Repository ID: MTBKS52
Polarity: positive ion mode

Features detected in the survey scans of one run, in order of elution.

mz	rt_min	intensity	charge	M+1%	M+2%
537.539	15.30	1.5e1	-	-	-
640.586	15.30	8.5e0	-	-	-
371.106	15.31	3.0e1	-	-	-
582.602	15.31	2.1e1	-	-	-
666.701	15.31	1.5e1	-	-	-
354.937	15.31	1.1e1	-	-	-
692.690	15.31	8.1e0	-	-	-
113.967	15.31	1.2e1	-	-	-
541.221	15.32	1.6e1	-	-	-
558.507	15.32	1.3e1	-	-	-
730.748	15.32	5.9e0	-	-	-
538.544	15.33	2.8e1	-	-	-
593.586	15.33	1.7e1	-	-	-
573.527	15.33	1.1e1	-	-	-
341.903	15.33	9.1e0	-	-	-
684.671	15.33	9.0e0	-	-	-
102.092	15.33	8.7e0	-	-	-
260.901	15.33	5.1e0	-	-	-
142.993	15.34	3.5e1	-	-	-
510.517	15.34	2.4e1	-	-	-
618.598	15.34	1.7e1	-	-	-
553.554	15.34	1.6e1	-	-	-
542.572	15.34	1.2e1	-	-	-
499.516	15.34	8.1e0	-	-	-
338.347	15.35	3.1e1	-	-	-
550.546	15.35	3.0e1	-	-	-
286.908	15.35	2.2e1	-	-	-
664.684	15.35	1.7e1	-	-	-
131.534	15.35	6.5e0	-	-	-
624.654	15.36	2.1e1	-	-	-
632.620	15.36	1.9e1	-	-	-
563.549	15.36	1.9e1	-	-	-
700.671	15.36	1.2e1	-	-	-
112.087	15.36	7.1e0	-	-	-
540.553	15.36	2.8e1	-	-	-
138.978	15.36	2.6e1	-	-	-
244.890	15.36	1.8e1	-	-	-
102.129	15.36	1.8e1	-	-	-
113.518	15.36	1.3e1	-	-	-
111.865	15.36	1.1e1	-	-	-
313.278	15.37	3.3e1	-	-	-
592.589	15.37	2.7e1	-	-	-
562.539	15.37	2.6e1	-	-	-
614.576	15.37	1.5e1	-	-	-
170.098	15.37	6.1e0	-	-	-
145.959	15.38	3.8e1	-	-	-
564.564	15.38	3.5e1	1	57	-
660.652	15.38	1.6e1	-	-	-
676.684	15.39	1.1e1	-	-	-
102.080	15.39	7.1e0	-	-	-
576.553	15.40	3.8e1	-	-	-
539.549	15.40	1.5e1	-	-	-
546.497	15.40	1.3e1	-	-	-
704.688	15.40	1.3e1	-	-	-
611.652	15.40	7.1e0	-	-	-
453.796	15.41	2.7e1	-	-	-
576.562	15.41	2.6e1	-	-	-
650.671	15.41	2.3e1	-	-	-
692.640	15.41	2.1e1	-	-	-
117.963	15.41	2.1e1	-	-	-
605.600	15.41	1.6e1	-	-	-
532.493	15.41	1.5e1	-	-	-
112.974	15.41	1.0e1	-	-	-
587.530	15.42	1.5e1	-	-	-
112.110	15.42	1.4e1	-	-	-
535.512	15.42	1.3e1	-	-	-
149.028	15.42	1.1e1	-	-	-
602.575	15.42	2.5e1	-	-	-
138.983	15.42	2.3e1	-	-	-
607.601	15.42	1.7e1	-	-	-
137.965	15.42	1.2e1	-	-	-
154.976	15.42	1.2e1	-	-	-
452.425	15.42	1.0e1	-	-	-
597.627	15.42	9.1e0	-	-	-
550.544	15.43	3.2e1	-	-	-
537.523	15.43	1.5e1	-	-	-
558.495	15.43	1.0e1	-	-	-
664.498	15.43	8.1e0	-	-	-
619.442	15.43	5.1e0	-	-	-
114.017	15.44	2.7e1	-	-	-
592.594	15.44	2.5e1	-	-	-
577.552	15.44	2.2e1	-	-	-
604.569	15.44	2.1e1	-	-	-
573.533	15.44	1.1e1	-	-	-
574.542	15.45	2.7e1	-	-	-
568.589	15.45	2.4e1	-	-	-
534.504	15.45	2.0e1	-	-	-
564.553	15.46	3.6e1	-	-	-
508.489	15.46	2.4e1	-	-	-
567.581	15.46	1.5e1	-	-	-
666.690	15.46	1.4e1	-	-	-
636.656	15.47	2.7e1	-	-	-
674.651	15.47	1.4e1	-	-	-
594.605	15.47	2.9e1	-	-	-
618.610	15.47	2.5e1	-	-	-
603.559	15.47	1.8e1	-	-	-
642.595	15.47	1.5e1	-	-	-
101.967	15.47	1.3e1	-	-	-
492.464	15.47	1.2e1	-	-	-
639.698	15.47	1.1e1	-	-	-
113.962	15.47	1.0e1	-	-	-
490.464	15.47	7.1e0	-	-	-
467.279	15.47	7.1e0	-	-	-
606.604	15.48	3.3e1	-	-	-
146.987	15.48	2.3e1	-	-	-
103.961	15.48	2.3e1	-	-	-
565.569	15.48	1.9e1	-	-	-
678.685	15.48	1.5e1	-	-	-
670.631	15.49	1.7e1	-	-	-
623.649	15.49	1.4e1	-	-	-
625.661	15.49	1.3e1	-	-	-
544.482	15.49	1.3e1	-	-	-
609.640	15.49	1.2e1	-	-	-
600.558	15.49	1.0e1	-	-	-
518.484	15.49	9.1e0	-	-	-
634.621	15.50	2.4e1	-	-	-
553.559	15.50	2.2e1	-	-	-
520.496	15.50	2.1e1	-	-	-
617.593	15.50	1.3e1	-	-	-
610.628	15.51	2.0e1	-	-	-
572.524	15.51	1.9e1	-	-	-
102.133	15.51	1.5e1	-	-	-
136.027	15.51	1.2e1	-	-	-
538.539	15.52	3.8e1	1	45	-
612.656	15.52	1.5e1	-	-	-
588.562	15.53	2.4e1	-	-	-
523.520	15.53	1.6e1	-	-	-
570.607	15.53	1.3e1	-	-	-
564.560	15.53	3.8e1	1	53	-
660.648	15.53	2.5e1	-	-	-
621.614	15.53	2.3e1	-	-	-
644.621	15.53	2.0e1	-	-	-
391.292	15.53	1.0e1	-	-	-
547.519	15.54	1.3e1	-	-	-
113.514	15.54	1.0e1	-	-	-
145.960	15.55	3.1e1	-	-	-
114.018	15.55	1.4e1	-	-	-
572.510	15.56	2.1e1	-	-	-
453.789	15.56	2.0e1	-	-	-
674.673	15.56	1.7e1	-	-	-
170.098	15.56	1.0e1	-	-	-
693.703	15.56	8.1e0	-	-	-
562.544	15.57	3.6e1	-	-	-
524.528	15.57	3.3e1	-	-	-
618.593	15.57	3.0e1	-	-	-
648.657	15.57	2.9e1	-	-	-
563.538	15.57	2.0e1	-	-	-
541.565	15.57	1.7e1	-	-	-
692.687	15.57	1.3e1	-	-	-
167.986	15.57	1.3e1	-	-	-
136.023	15.57	1.2e1	-	-	-
689.681	15.57	1.1e1	-	-	-
112.087	15.57	1.1e1	-	-	-
522.504	15.58	2.6e1	-	-	-
577.554	15.58	2.5e1	-	-	-
662.655	15.58	2.3e1	-	-	-
607.595	15.58	1.7e1	-	-	-
313.274	15.58	2.7e1	-	-	-
100.960	15.58	1.8e1	-	-	-
535.513	15.58	1.4e1	-	-	-
385.352	15.58	1.4e1	-	-	-
511.502	15.58	1.3e1	-	-	-
643.579	15.58	1.0e1	-	-	-
576.551	15.59	3.7e1	-	-	-
101.512	15.59	2.5e1	-	-	-
525.511	15.59	1.5e1	-	-	-
558.514	15.59	1.4e1	-	-	-
105.956	15.59	1.1e1	-	-	-
610.641	15.60	3.4e1	-	-	-
568.590	15.60	2.9e1	-	-	-
507.282	15.60	2.7e1	-	-	-
600.564	15.60	1.7e1	-	-	-
691.654	15.60	1.4e1	-	-	-
612.550	15.60	9.1e0	-	-	-
399.319	15.60	5.1e0	-	-	-
245.888	15.61	3.5e1	-	-	-
606.594	15.61	3.3e1	-	-	-
165.993	15.61	2.5e1	-	-	-
591.569	15.61	2.4e1	-	-	-
138.981	15.61	2.2e1	-	-	-
630.610	15.61	2.2e1	-	-	-
662.666	15.61	2.1e1	-	-	-
619.607	15.61	2.1e1	-	-	-
644.618	15.61	2.0e1	-	-	-
102.508	15.61	8.1e0	-	-	-
562.537	15.62	2.9e1	-	-	-
588.556	15.62	2.7e1	-	-	-
702.697	15.62	1.5e1	-	-	-
657.601	15.62	8.4e0	-	-	-
685.638	15.62	8.2e0	-	-	-
596.611	15.63	2.6e1	-	-	-
589.541	15.63	1.6e1	-	-	-
185.118	15.63	8.1e0	-	-	-
524.518	15.64	3.3e1	-	-	-
629.603	15.64	1.2e1	-	-	-
694.721	15.64	1.2e1	-	-	-
641.583	15.64	7.1e0	-	-	-
149.031	15.64	7.1e0	-	-	-
592.576	15.64	3.8e1	-	-	-
692.702	15.64	1.5e1	-	-	-
